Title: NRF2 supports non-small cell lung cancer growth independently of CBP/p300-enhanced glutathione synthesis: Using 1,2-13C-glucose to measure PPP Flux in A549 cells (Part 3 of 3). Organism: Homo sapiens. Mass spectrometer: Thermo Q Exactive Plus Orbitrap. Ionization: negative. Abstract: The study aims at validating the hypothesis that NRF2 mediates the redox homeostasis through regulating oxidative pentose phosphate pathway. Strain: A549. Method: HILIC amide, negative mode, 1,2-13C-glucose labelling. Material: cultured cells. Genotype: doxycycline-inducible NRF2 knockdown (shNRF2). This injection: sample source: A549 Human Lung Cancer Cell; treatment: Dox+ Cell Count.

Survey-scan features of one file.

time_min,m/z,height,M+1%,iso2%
5.17,89.023,2.8e6,-,-
5.17,142.019,1.2e6,-,-
5.17,114.935,1.1e6,-,-
5.17,132.963,6.2e5,-,-
5.17,116.933,4.8e5,-,-
5.17,287.922,3.3e5,-,-
5.17,319.037,3.0e5,-,-
5.17,239.016,6.5e5,-,-
5.18,125.899,3.8e5,-,-
5.18,134.046,1.8e6,-,-
5.18,171.910,7.5e5,-,-
5.18,178.972,7.2e5,-,-
5.20,134.894,3.8e5,-,-
5.21,186.992,7.1e5,-,-
5.21,194.946,6.9e5,-,-
5.21,425.081,1.3e6,21,14
5.21,184.985,9.9e5,-,-
5.21,484.968,9.4e5,-,-
5.21,485.971,8.4e5,-,-
5.21,154.974,6.5e5,-,-
5.21,231.978,5.0e5,-,-
5.21,419.988,3.3e5,30,-
5.22,91.030,1.1e6,-,-
5.22,336.058,3.0e5,-,-
5.22,482.961,2.6e6,-,-
5.22,483.965,1.5e6,-,-
5.22,110.024,1.3e6,-,-
5.22,403.998,7.5e5,-,-
5.22,486.975,5.6e5,-,-
5.22,405.002,5.6e5,-,-
5.23,116.071,1.6e6,-,-
5.23,406.005,3.9e5,-,-
5.23,407.008,3.2e5,29,-
5.23,402.995,1.3e6,-,-
5.23,316.060,1.3e6,29,-
5.24,196.994,3.4e6,2,8
5.24,174.946,2.1e6,-,-
5.24,174.953,5.6e5,-,-
5.24,221.030,5.0e5,-,-
5.24,396.602,4.8e5,65,-
5.24,232.924,4.3e5,-,-
5.24,232.979,3.9e5,-,-
5.24,197.993,3.4e5,-,-
5.24,154.946,9.2e5,-,-
5.24,67.906,7.6e5,-,-
5.24,307.069,7.0e5,32,-
5.24,173.957,6.0e5,16,-
5.24,317.063,3.2e5,-,-
5.24,256.961,3.2e5,-,-
5.24,308.072,3.0e5,-,-
5.24,333.029,7.2e5,41,-
5.24,633.127,6.7e5,42,34
5.24,272.089,5.6e5,-,-
5.25,155.001,4.2e6,-,-
5.25,133.063,4.8e5,16,-
5.25,334.026,3.5e5,38,-
5.26,112.050,2.7e6,-,-
5.26,133.008,4.8e5,-,-
5.26,113.014,3.9e5,-,-
5.26,78.958,4.9e6,-,-
5.26,116.927,2.6e6,-,-
5.26,117.009,7.2e5,-,-
5.27,158.938,7.9e5,-,-
5.27,449.105,2.4e6,31,-
5.27,340.995,1.1e6,-,-
5.27,451.112,8.9e5,34,23
5.27,338.989,3.7e5,-,-
5.28,61.987,1.9e6,-,-
5.29,132.964,5.1e5,-,-
5.30,91.030,1.1e6,-,-
5.30,156.981,6.5e5,-,-
5.30,205.035,3.4e5,-,-
5.30,89.023,2.7e6,-,-
5.30,112.050,2.7e6,-,-
5.30,61.017,5.2e6,-,-
5.30,155.001,4.2e6,-,-
5.30,60.992,1.1e6,-,-
5.31,194.946,8.7e5,-,-
5.31,176.935,7.3e5,-,-
5.31,196.894,1.4e6,-,-
5.32,116.927,3.5e6,-,-
5.32,111.008,2.4e6,-,-
5.32,171.910,8.3e5,-,-
5.32,112.011,7.3e5,-,-
5.32,173.008,6.7e5,-,-
5.33,159.113,1.3e6,7,-
5.33,113.014,6.9e5,-,-
5.33,236.988,4.1e5,25,-
5.33,129.018,3.1e5,-,-
5.34,481.977,1.4e6,30,16
5.34,132.964,6.8e5,-,-
5.34,287.922,3.1e5,-,-
5.34,155.001,4.6e6,-,-
5.34,402.011,3.7e5,25,-
5.34,91.049,3.0e5,-,-
5.35,89.023,3.1e6,-,-
5.35,112.050,2.7e6,-,-
5.35,61.987,2.7e6,-,-
5.35,116.071,1.6e6,-,-
5.35,119.016,1.3e6,-,-
